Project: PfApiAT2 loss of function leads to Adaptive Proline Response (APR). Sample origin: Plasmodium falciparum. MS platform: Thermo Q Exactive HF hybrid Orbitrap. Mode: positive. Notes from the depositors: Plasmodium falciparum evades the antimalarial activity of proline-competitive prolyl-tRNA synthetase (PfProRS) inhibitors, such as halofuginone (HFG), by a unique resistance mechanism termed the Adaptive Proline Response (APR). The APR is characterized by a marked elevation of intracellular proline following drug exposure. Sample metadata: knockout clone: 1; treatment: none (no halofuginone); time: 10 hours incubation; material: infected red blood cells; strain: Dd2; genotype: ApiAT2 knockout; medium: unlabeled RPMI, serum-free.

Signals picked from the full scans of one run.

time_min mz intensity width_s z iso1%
1.99 310.310 8.1e6 3 1 19
2.00 124.087 5.1e6 5 - -
2.00 282.279 3.3e6 3 1 21
2.01 284.294 3.6e6 3 1 19
2.01 354.336 1.1e7 3 1 25
2.03 352.320 1.5e7 3 1 23
2.03 158.154 1.3e7 2 1 9
2.03 319.284 3.7e6 2 1 22
2.04 355.063 4.4e7 3 1 21
2.04 255.112 4.7e6 3 - -
2.05 336.326 8.9e6 7 1 24
2.06 315.133 4.7e6 4 1 24
2.07 228.195 1.0e8 2 1 14
2.07 214.180 1.9e7 2 1 13
2.07 226.180 1.4e7 2 1 14
2.07 211.169 8.9e6 2 1 13
2.07 193.159 8.7e6 2 1 13
2.07 244.190 7.4e6 2 1 15
2.07 301.118 6.1e6 2 1 16
2.07 256.227 4.8e6 2 1 18
2.07 175.148 4.6e6 2 1 14
2.07 328.320 4.9e6 2 1 24
2.07 242.211 3.7e6 2 1 17
2.07 216.195 3.5e6 2 1 12
2.10 158.027 6.1e6 5 - -
2.15 334.310 6.8e7 9 - -
2.17 186.221 7.6e7 9 1 13
2.17 335.313 1.6e7 8 1 12
2.28 124.087 5.4e6 12 - -
2.32 124.087 5.8e6 10 - -
2.42 228.195 3.6e7 4 1 14
2.42 211.169 3.2e6 3 1 12
2.43 214.180 8.9e6 3 1 12
2.44 226.180 5.4e6 3 1 14
2.65 124.087 5.4e6 19 - -
2.80 355.063 5.1e6 6 1 20
2.90 652.152 9.8e6 22 1 38
2.90 616.175 8.2e7 21 1 40
2.90 614.180 5.1e6 21 1 40
2.99 669.179 3.2e7 22 1 40
